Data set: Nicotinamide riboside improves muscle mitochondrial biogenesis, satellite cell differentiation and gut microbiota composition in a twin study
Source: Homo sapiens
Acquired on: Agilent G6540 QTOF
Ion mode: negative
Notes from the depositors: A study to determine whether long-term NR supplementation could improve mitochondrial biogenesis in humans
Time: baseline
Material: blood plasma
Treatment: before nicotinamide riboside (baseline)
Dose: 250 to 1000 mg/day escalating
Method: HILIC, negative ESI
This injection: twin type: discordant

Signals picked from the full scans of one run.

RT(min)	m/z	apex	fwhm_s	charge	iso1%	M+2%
7.65	849.001	1.2e3	46	-	-	-
7.65	680.997	1.1e3	38	-	-	-
7.65	747.000	1.1e3	27	-	-	-
7.65	618.995	1.1e3	18	-	-	-
7.65	426.983	1.1e3	4	-	-	-
7.66	694.997	1.3e3	56	-	-	-
7.66	592.997	1.2e3	67	-	-	-
7.66	208.985	1.2e3	21	-	-	-
7.66	250.995	1.2e3	50	-	-	-
7.66	709.000	1.1e3	33	-	-	-
7.67	516.991	1.4e3	11	-	-	-
7.67	569.002	1.3e3	27	-	-	-
7.67	632.998	1.3e3	18	-	-	-
7.68	352.989	1.3e3	13	-	-	-
7.68	701.003	1.2e3	4	-	-	-
7.69	226.992	1.7e3	11	-	-	-
7.69	424.990	1.6e3	27	-	-	-
7.69	226.979	1.5e3	5	-	-	-
7.69	514.997	1.4e3	32	-	-	-
7.69	636.999	1.4e3	26	-	-	-
7.69	320.993	1.3e3	6	-	-	-
7.69	626.998	1.2e3	62	-	-	-
7.69	512.997	1.2e3	8	-	-	-
7.69	759.001	1.2e3	40	-	-	-
7.69	494.999	1.1e3	10	-	-	-
7.69	304.986	1.1e3	7	-	-	-
7.69	651.000	1.1e3	29	-	-	-
7.70	342.987	1.5e3	23	-	-	-
7.70	380.995	1.2e3	54	-	-	-
7.70	286.983	1.1e3	5	-	-	-
7.71	550.995	1.5e3	38	-	-	-
7.71	304.989	1.4e3	23	-	-	-
7.71	259.001	1.3e3	7	-	-	-
7.71	334.989	1.2e3	7	-	-	-
7.71	236.981	1.1e3	25	-	-	-
7.72	306.999	1.7e3	10	-	-	-
7.72	440.989	1.4e3	4	-	-	-
7.72	290.992	1.3e3	11	-	-	-
7.72	616.994	1.1e3	9	-	-	-
7.73	530.997	1.5e3	52	-	-	-
